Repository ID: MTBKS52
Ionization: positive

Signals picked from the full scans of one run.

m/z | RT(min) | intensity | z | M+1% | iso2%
230.986 | 1.51 | 3.8e1 | - | - | -
201.955 | 1.51 | 3.7e1 | - | - | -
391.976 | 1.51 | 3.2e1 | - | - | -
130.049 | 1.51 | 3.1e1 | - | - | -
335.934 | 1.51 | 2.6e1 | - | - | -
643.154 | 1.52 | 1.7e1 | - | - | -
229.153 | 1.53 | 4.3e1 | - | - | -
113.964 | 1.56 | 3.2e1 | - | - | -
128.952 | 1.58 | 2.4e1 | - | - | -
189.035 | 1.61 | 1.2e1 | - | - | -
130.047 | 1.62 | 4.5e1 | - | - | -
186.952 | 1.62 | 1.6e1 | - | - | -
104.104 | 1.63 | 1.8e1 | - | - | -
381.070 | 1.64 | 1.5e1 | - | - | -
141.956 | 1.65 | 6.2e1 | - | - | -
158.963 | 1.65 | 6.0e1 | - | - | -
228.965 | 1.66 | 3.1e1 | - | - | -
185.007 | 1.66 | 1.8e1 | - | - | -
117.932 | 1.66 | 1.6e1 | - | - | -
160.109 | 1.68 | 1.1e1 | - | - | -
643.159 | 1.70 | 1.2e1 | - | - | -
322.083 | 1.71 | 4.6e1 | - | - | -
186.957 | 1.72 | 2.3e1 | - | - | -
128.949 | 1.74 | 3.1e1 | - | - | -
127.035 | 1.74 | 1.2e1 | - | - | -
117.935 | 1.78 | 2.0e1 | - | - | -
143.954 | 1.78 | 1.9e1 | - | - | -
141.957 | 1.79 | 6.5e1 | - | - | -
145.932 | 1.81 | 2.2e1 | - | - | -
113.963 | 1.82 | 2.4e1 | - | - | -
104.108 | 1.82 | 1.2e1 | - | - | -
643.155 | 1.83 | 7.4e1 | - | - | -
130.048 | 1.83 | 6.0e1 | - | - | -
514.115 | 1.83 | 4.4e1 | - | - | -
128.951 | 1.83 | 3.4e1 | - | - | -
538.121 | 1.83 | 2.5e1 | - | - | -
172.057 | 1.83 | 2.0e1 | - | - | -
130.051 | 1.83 | 5.8e1 | - | - | -
185.005 | 1.83 | 2.4e1 | - | - | -
635.202 | 1.85 | 2.3e1 | - | - | -
128.946 | 1.86 | 2.9e1 | - | - | -
229.150 | 1.87 | 4.4e1 | - | - | -
143.960 | 1.87 | 1.2e1 | - | - | -
112.960 | 1.89 | 1.2e1 | - | - | -
484.109 | 1.89 | 5.0e1 | - | - | -
119.049 | 1.89 | 3.5e1 | - | - | -
137.079 | 1.89 | 3.4e1 | - | - | -
298.554 | 1.89 | 1.4e1 | - | - | -
355.073 | 1.90 | 3.1e1 | - | - | -
221.079 | 1.91 | 1.9e1 | - | - | -
143.117 | 1.93 | 1.3e1 | - | - | -
170.041 | 1.94 | 5.2e1 | - | - | -
128.951 | 1.94 | 2.5e1 | - | - | -
117.935 | 1.94 | 1.6e1 | - | - | -
169.010 | 1.95 | 4.1e1 | - | - | -
262.027 | 1.96 | 1.0e1 | - | - | -
260.160 | 1.98 | 4.5e1 | - | - | -
186.957 | 2.00 | 2.0e1 | - | - | -
114.073 | 2.01 | 1.3e1 | - | - | -
233.147 | 2.03 | 3.9e1 | - | - | -
128.952 | 2.03 | 3.1e1 | - | - | -
116.071 | 2.05 | 2.6e1 | - | - | -
152.055 | 2.06 | 5.4e1 | - | - | -
288.198 | 2.06 | 1.8e1 | - | - | -
335.149 | 2.13 | 1.4e1 | - | - | -
117.934 | 2.15 | 1.6e1 | - | - | -
186.958 | 2.16 | 2.5e1 | - | - | -
143.956 | 2.18 | 1.1e1 | - | - | -
568.133 | 2.21 | 4.4e1 | - | - | -
128.949 | 2.22 | 5.3e1 | - | - | -
322.076 | 2.24 | 1.2e1 | - | - | -
145.930 | 2.26 | 1.6e1 | - | - | -
179.073 | 2.26 | 1.1e1 | - | - | -
114.967 | 2.27 | 1.2e1 | - | - | -
203.137 | 2.28 | 5.3e1 | - | - | -
113.965 | 2.28 | 4.6e1 | - | - | -
151.095 | 2.28 | 3.2e1 | - | - | -
538.124 | 2.32 | 4.2e1 | - | - | -
186.952 | 2.35 | 3.2e1 | - | - | -
283.124 | 2.35 | 2.8e1 | - | - | -
117.930 | 2.38 | 1.4e1 | - | - | -
114.966 | 2.38 | 1.1e1 | - | - | -
166.083 | 2.41 | 1.4e1 | - | - | -
111.018 | 2.43 | 1.6e1 | - | - | -
121.085 | 2.44 | 2.5e1 | - | - | -
581.139 | 2.44 | 1.3e1 | - | - | -
179.048 | 2.44 | 1.2e1 | - | - | -
115.964 | 2.45 | 1.0e1 | - | - | -
281.105 | 2.46 | 1.3e1 | - | - | -
138.054 | 2.48 | 4.2e1 | - | - | -
141.957 | 2.51 | 3.9e1 | - | - | -
130.963 | 2.52 | 5.5e1 | - | - | -
318.161 | 2.54 | 1.6e1 | - | - | -
103.053 | 2.55 | 2.1e1 | - | - | -
131.046 | 2.56 | 5.3e1 | - | - | -
149.054 | 2.56 | 2.3e1 | - | - | -
186.955 | 2.57 | 3.1e1 | - | - | -
338.102 | 2.58 | 2.4e1 | - | - | -
434.154 | 2.59 | 3.3e1 | - | - | -
112.954 | 2.59 | 1.1e1 | - | - | -
344.078 | 2.60 | 3.2e1 | - | - | -
745.348 | 2.61 | 1.1e1 | - | - | -
332.186 | 2.63 | 1.4e1 | - | - | -
141.959 | 2.64 | 3.5e1 | - | - | -
128.951 | 2.66 | 5.3e1 | - | - | -
369.993 | 2.67 | 5.4e1 | - | - | -
249.125 | 2.67 | 1.7e1 | - | - | -
114.968 | 2.67 | 1.2e1 | - | - | -
130.965 | 2.70 | 4.8e1 | - | - | -
128.954 | 2.71 | 4.4e1 | - | - | -
117.935 | 2.72 | 1.1e1 | - | - | -
186.953 | 2.76 | 2.5e1 | - | - | -
141.956 | 2.78 | 4.3e1 | - | - | -
158.000 | 2.78 | 1.4e1 | - | - | -
158.083 | 2.80 | 2.0e1 | - | - | -
260.157 | 2.81 | 2.5e1 | - | - | -
114.967 | 2.81 | 1.2e1 | - | - | -
111.987 | 2.81 | 1.1e1 | - | - | -
112.956 | 2.82 | 1.1e1 | - | - | -
102.087 | 2.83 | 1.2e1 | - | - | -
115.961 | 2.83 | 1.2e1 | - | - | -
128.950 | 2.84 | 4.7e1 | - | - | -
110.018 | 2.84 | 1.2e1 | - | - | -
233.144 | 2.86 | 5.0e1 | - | - | -
203.138 | 2.87 | 6.8e1 | - | - | -
159.027 | 2.87 | 2.1e1 | - | - | -
132.099 | 2.87 | 1.4e1 | - | - | -
113.963 | 2.88 | 5.6e1 | - | - | -
189.119 | 2.88 | 2.7e1 | - | - | -
111.021 | 2.88 | 2.0e1 | - | - | -
363.156 | 2.92 | 3.3e1 | - | - | -
247.120 | 2.93 | 1.3e1 | - | - | -
186.962 | 2.93 | 2.8e1 | - | - | -
342.205 | 2.94 | 5.9e1 | - | - | -
135.097 | 2.94 | 3.6e1 | - | - | -
115.961 | 2.96 | 1.4e1 | - | - | -
157.997 | 2.99 | 1.3e1 | - | - | -
141.956 | 3.02 | 4.6e1 | - | - | -
186.954 | 3.03 | 3.0e1 | - | - | -
112.953 | 3.05 | 1.5e1 | - | - | -
115.963 | 3.05 | 1.2e1 | - | - | -
111.020 | 3.07 | 1.9e1 | - | - | -
206.046 | 3.08 | 1.1e1 | - | - | -
231.168 | 3.09 | 5.1e1 | - | - | -
114.972 | 3.11 | 1.5e1 | - | - | -
229.156 | 3.13 | 4.7e1 | - | - | -
157.079 | 3.14 | 3.0e1 | - | - | -
116.071 | 3.14 | 1.0e1 | - | - | -
128.949 | 3.15 | 4.3e1 | - | - | -
113.962 | 3.18 | 5.4e1 | - | - | -
111.976 | 3.18 | 1.2e1 | - | - | -
128.952 | 3.20 | 4.3e1 | - | - | -
145.930 | 3.20 | 1.3e1 | - | - | -
130.060 | 3.20 | 1.0e1 | - | - | -
263.137 | 3.21 | 1.8e1 | - | - | -
186.951 | 3.24 | 2.7e1 | - | - | -
165.055 | 3.24 | 1.8e1 | - | - | -
335.070 | 3.24 | 1.2e1 | - | - | -
267.133 | 3.25 | 2.7e1 | - | - | -
562.249 | 3.28 | 1.6e1 | - | - | -
112.956 | 3.28 | 1.6e1 | - | - | -
158.002 | 3.28 | 1.5e1 | - | - | -
277.112 | 3.33 | 2.0e1 | - | - | -
419.110 | 3.33 | 1.8e1 | - | - | -
114.971 | 3.36 | 1.2e1 | - | - | -
117.934 | 3.36 | 1.1e1 | - | - | -
111.984 | 3.37 | 1.4e1 | - | - | -
186.953 | 3.39 | 2.9e1 | - | - | -
112.011 | 3.39 | 1.3e1 | - | - | -
100.509 | 3.40 | 1.1e1 | - | - | -
599.158 | 3.42 | 1.4e1 | - | - | -
693.068 | 3.48 | 1.3e1 | - | - | -
113.964 | 3.51 | 4.9e1 | - | - | -
611.160 | 3.52 | 3.3e1 | - | - | -
112.958 | 3.52 | 1.5e1 | - | - | -
145.929 | 3.52 | 1.4e1 | - | - | -
186.956 | 3.53 | 3.3e1 | - | - | -
110.016 | 3.55 | 1.2e1 | - | - | -
347.125 | 3.57 | 5.5e1 | - | - | -
127.076 | 3.57 | 2.3e1 | - | - | -
143.957 | 3.58 | 1.1e1 | - | - | -
114.967 | 3.59 | 1.3e1 | - | - | -
157.998 | 3.59 | 1.1e1 | - | - | -
141.957 | 3.59 | 4.3e1 | - | - | -
171.989 | 3.60 | 1.1e1 | - | - | -
608.090 | 3.61 | 5.5e1 | 2 | 37 | -
338.539 | 3.61 | 2.1e1 | - | - | -
1163.289 | 3.62 | 1.7e1 | - | - | -
579.127 | 3.63 | 4.8e1 | - | - | -
318.025 | 3.63 | 1.4e1 | - | - | -
603.124 | 3.64 | 6.1e1 | - | - | -
438.175 | 3.64 | 4.0e1 | - | - | -
112.012 | 3.64 | 1.2e1 | - | - | -
128.949 | 3.64 | 5.0e1 | - | - | -
130.965 | 3.68 | 5.8e1 | - | - | -
111.018 | 3.71 | 3.0e1 | - | - | -
110.018 | 3.75 | 1.1e1 | - | - | -
186.956 | 3.76 | 3.3e1 | - | - | -
115.964 | 3.78 | 1.7e1 | - | - | -
608.097 | 3.81 | 6.7e1 | 2 | 45 | -
597.142 | 3.81 | 6.1e1 | - | - | -
564.134 | 3.81 | 3.2e1 | - | - | -
680.051 | 3.81 | 5.2e1 | - | - | -
1214.189 | 3.81 | 5.0e1 | 1 | 110 | 51
681.065 | 3.81 | 4.5e1 | - | - | -
318.035 | 3.81 | 2.9e1 | - | - | -
1742.404 | 3.81 | 2.8e1 | - | - | -
610.100 | 3.81 | 1.2e1 | - | - | -
110.021 | 3.81 | 1.1e1 | - | - | -
598.143 | 3.83 | 1.8e1 | - | - | -
619.105 | 3.84 | 1.8e1 | - | - | -
727.187 | 3.85 | 4.5e1 | - | - | -
177.049 | 3.85 | 1.1e1 | - | - | -
608.092 | 3.86 | 4.5e1 | - | - | -
338.548 | 3.86 | 3.1e1 | - | - | -
1162.293 | 3.86 | 2.1e1 | - | - | -
634.545 | 3.86 | 1.5e1 | - | - | -
158.000 | 3.86 | 1.2e1 | - | - | -
634.053 | 3.86 | 6.2e1 | - | - | -
614.122 | 3.88 | 2.7e1 | - | - | -
587.125 | 3.90 | 7.3e1 | - | - | -
588.119 | 3.90 | 3.0e1 | - | - | -
169.047 | 3.92 | 2.3e1 | - | - | -
567.964 | 3.92 | 1.3e1 | - | - | -
115.966 | 3.92 | 1.1e1 | - | - | -
665.067 | 3.93 | 6.9e1 | - | - | -
209.151 | 3.93 | 6.0e1 | - | - | -
609.126 | 3.93 | 3.3e1 | - | - | -
666.086 | 3.93 | 2.2e1 | - | - | -
411.191 | 3.93 | 2.0e1 | - | - | -
633.125 | 3.94 | 5.4e1 | - | - | -
113.960 | 3.94 | 3.9e1 | - | - | -
128.952 | 3.94 | 3.7e1 | - | - | -
667.074 | 3.94 | 1.9e1 | - | - | -
112.012 | 3.94 | 1.4e1 | - | - | -
186.956 | 3.96 | 2.4e1 | - | - | -
787.191 | 3.96 | 2.3e1 | - | - | -
111.976 | 3.96 | 1.3e1 | - | - | -
757.197 | 3.97 | 2.6e1 | - | - | -
727.191 | 3.98 | 5.6e1 | - | - | -
145.934 | 4.00 | 2.1e1 | - | - | -
186.956 | 4.01 | 3.2e1 | - | - | -
112.955 | 4.01 | 1.4e1 | - | - | -
141.958 | 4.03 | 4.0e1 | - | - | -
442.118 | 4.03 | 2.2e1 | - | - | -
411.177 | 4.03 | 1.7e1 | - | - | -
115.964 | 4.03 | 1.3e1 | - | - | -
209.150 | 4.03 | 3.5e1 | - | - | -
128.952 | 4.04 | 4.3e1 | - | - | -
443.109 | 4.04 | 1.3e1 | - | - | -
583.150 | 4.04 | 1.1e1 | - | - | -
145.927 | 4.05 | 1.7e1 | - | - | -
591.606 | 4.06 | 2.4e1 | - | - | -
1130.285 | 4.07 | 5.8e1 | - | - | -
664.061 | 4.07 | 4.7e1 | - | - | -
112.016 | 4.07 | 1.9e1 | - | - | -
592.105 | 4.08 | 5.2e1 | - | - | -
566.639 | 4.08 | 2.6e1 | - | - | -
445.090 | 4.08 | 2.1e1 | - | - | -
597.153 | 4.08 | 1.4e1 | - | - | -
956.120 | 4.08 | 6.4e1 | 1 | 86 | -
727.194 | 4.08 | 5.9e1 | - | - | -
259.197 | 4.08 | 2.1e1 | - | - | -
564.786 | 4.08 | 1.8e1 | - | - | -
731.038 | 4.09 | 4.6e1 | - | - | -
110.018 | 4.09 | 1.1e1 | - | - | -
437.984 | 4.10 | 7.0e1 | - | - | -
434.005 | 4.10 | 3.9e1 | - | - | -
787.585 | 4.10 | 1.3e1 | - | - | -
341.078 | 4.11 | 5.5e1 | - | - | -
465.097 | 4.12 | 1.1e1 | - | - | -
448.094 | 4.13 | 7.1e1 | - | - | -
186.953 | 4.13 | 3.2e1 | - | - | -
431.087 | 4.13 | 3.1e1 | - | - | -
549.144 | 4.16 | 1.4e1 | - | - | -
664.058 | 4.17 | 4.1e1 | - | - | -
1129.291 | 4.17 | 2.7e1 | - | - | -
603.113 | 4.17 | 2.0e1 | - | - | -
667.060 | 4.17 | 1.3e1 | - | - | -
592.105 | 4.18 | 4.3e1 | - | - | -
588.124 | 4.18 | 3.8e1 | - | - | -
549.153 | 4.19 | 1.3e1 | - | - | -
112.017 | 4.19 | 1.2e1 | - | - | -
159.098 | 4.20 | 4.3e1 | - | - | -
181.044 | 4.20 | 2.8e1 | - | - | -
128.949 | 4.22 | 4.3e1 | - | - | -
177.051 | 4.23 | 2.9e1 | - | - | -
757.210 | 4.24 | 2.2e1 | - | - | -
617.128 | 4.24 | 1.2e1 | - | - | -
115.964 | 4.24 | 1.2e1 | - | - | -
112.012 | 4.25 | 1.5e1 | - | - | -
611.162 | 4.28 | 3.1e1 | - | - | -
339.070 | 4.29 | 3.4e1 | - | - | -
529.028 | 4.29 | 2.8e1 | - | - | -
1242.218 | 4.30 | 6.8e1 | 1 | 90 | -
112.955 | 4.30 | 1.9e1 | - | - | -
110.016 | 4.32 | 1.4e1 | - | - | -
279.163 | 4.33 | 3.9e1 | - | - | -
157.999 | 4.33 | 1.7e1 | - | - | -
114.972 | 4.33 | 1.1e1 | - | - | -
112.017 | 4.34 | 1.8e1 | - | - | -
113.964 | 4.35 | 6.2e1 | 1 | 16 | -
785.198 | 4.35 | 2.3e1 | - | - | -
141.954 | 4.36 | 3.9e1 | - | - | -
115.965 | 4.38 | 1.8e1 | - | - | -
536.219 | 4.39 | 1.6e1 | - | - | -
197.080 | 4.40 | 5.6e1 | - | - | -
105.033 | 4.40 | 5.3e1 | - | - | -
395.092 | 4.40 | 4.7e1 | - | - | -
566.148 | 4.40 | 2.7e1 | - | - | -
472.024 | 4.40 | 2.1e1 | - | - | -
593.129 | 4.40 | 1.1e1 | - | - | -
171.990 | 4.41 | 1.4e1 | - | - | -
820.203 | 4.42 | 2.2e1 | - | - | -
819.188 | 4.43 | 5.9e1 | - | - | -
680.091 | 4.43 | 3.9e1 | - | - | -
651.613 | 4.43 | 1.7e1 | - | - | -
842.109 | 4.43 | 1.6e1 | - | - | -
678.571 | 4.44 | 1.2e1 | - | - | -
128.950 | 4.47 | 4.9e1 | - | - | -
577.134 | 4.47 | 1.8e1 | - | - | -
112.015 | 4.47 | 1.6e1 | - | - | -
611.149 | 4.49 | 1.8e1 | - | - | -
496.218 | 4.49 | 1.8e1 | - | - | -
111.983 | 4.50 | 1.5e1 | - | - | -
789.183 | 4.50 | 1.2e1 | - | - | -
577.154 | 4.52 | 2.0e1 | 1 | 40 | -
801.203 | 4.52 | 4.6e1 | - | - | -
374.222 | 4.52 | 2.2e1 | - | - | -
609.134 | 4.53 | 5.3e1 | - | - | -
110.016 | 4.53 | 1.8e1 | - | - | -
114.970 | 4.53 | 1.4e1 | - | - | -
715.119 | 4.54 | 5.7e1 | - | - | -
279.163 | 4.54 | 3.4e1 | - | - | -
654.134 | 4.54 | 1.7e1 | - | - | -
682.130 | 4.55 | 4.2e1 | - | - | -
171.993 | 4.59 | 1.3e1 | - | - | -
186.955 | 4.60 | 3.6e1 | - | - | -
581.144 | 4.63 | 5.7e1 | - | - | -
157.999 | 4.63 | 1.7e1 | - | - | -
107.069 | 4.63 | 1.2e1 | - | - | -
370.240 | 4.63 | 4.8e1 | - | - | -
163.133 | 4.64 | 3.5e1 | - | - | -
363.136 | 4.64 | 1.4e1 | - | - | -
100.506 | 4.64 | 1.1e1 | - | - | -
520.184 | 4.66 | 6.4e1 | - | - | -
521.171 | 4.66 | 1.7e1 | - | - | -
323.125 | 4.67 | 7.2e1 | - | - | -
593.134 | 4.67 | 5.9e1 | - | - | -
358.135 | 4.67 | 5.2e1 | - | - | -
137.059 | 4.67 | 2.4e1 | - | - | -
609.171 | 4.68 | 2.7e1 | - | - | -
141.958 | 4.69 | 5.0e1 | - | - | -
289.981 | 4.69 | 2.3e1 | - | - | -
113.962 | 4.71 | 6.1e1 | - | - | -
287.051 | 4.74 | 3.0e1 | - | - | -
111.983 | 4.74 | 1.3e1 | - | - | -
544.056 | 4.74 | 1.6e1 | - | - | -
577.149 | 4.75 | 2.6e1 | - | - | -
339.076 | 4.76 | 6.1e1 | - | - | -
115.965 | 4.77 | 1.2e1 | - | - | -
186.956 | 4.79 | 3.5e1 | - | - | -
110.014 | 4.79 | 1.6e1 | - | - | -
100.506 | 4.79 | 1.1e1 | - | - | -
113.963 | 4.81 | 6.4e1 | - | - | -
111.981 | 4.81 | 2.2e1 | - | - | -
114.968 | 4.81 | 1.3e1 | - | - | -
112.957 | 4.82 | 1.8e1 | - | - | -
207.063 | 4.84 | 4.2e1 | - | - | -
147.042 | 4.85 | 6.3e1 | - | - | -
428.061 | 4.85 | 4.0e1 | - | - | -
374.999 | 4.85 | 2.9e1 | - | - | -
854.120 | 4.86 | 6.8e1 | - | - | -
828.158 | 4.86 | 2.7e1 | - | - | -
816.208 | 4.86 | 1.6e1 | - | - | -
834.200 | 4.86 | 1.6e1 | - | - | -
813.693 | 4.86 | 1.2e1 | - | - | -
833.186 | 4.87 | 3.7e1 | - | - | -
812.662 | 4.87 | 3.4e1 | - | - | -
857.121 | 4.87 | 2.5e1 | - | - | -
839.633 | 4.87 | 1.5e1 | - | - | -
115.966 | 4.87 | 1.3e1 | - | - | -
797.647 | 4.88 | 2.5e1 | - | - | -
827.128 | 4.88 | 2.4e1 | - | - | -
413.054 | 4.90 | 3.4e1 | - | - | -
624.267 | 4.90 | 1.8e1 | - | - | -
128.950 | 4.91 | 6.2e1 | - | - | -
158.005 | 4.91 | 1.8e1 | - | - | -
145.933 | 4.91 | 1.6e1 | - | - | -
117.938 | 4.91 | 1.1e1 | - | - | -
347.069 | 4.92 | 3.3e1 | - | - | -
159.964 | 4.94 | 1.8e1 | - | - | -
110.016 | 4.94 | 1.4e1 | - | - | -
114.971 | 4.95 | 1.7e1 | - | - | -
273.160 | 4.96 | 2.0e1 | - | - | -
158.001 | 4.96 | 1.5e1 | - | - | -
567.163 | 4.96 | 3.8e1 | - | - | -
577.153 | 4.96 | 3.0e1 | - | - | -
581.146 | 4.96 | 2.1e1 | - | - | -
100.508 | 4.96 | 1.2e1 | - | - | -
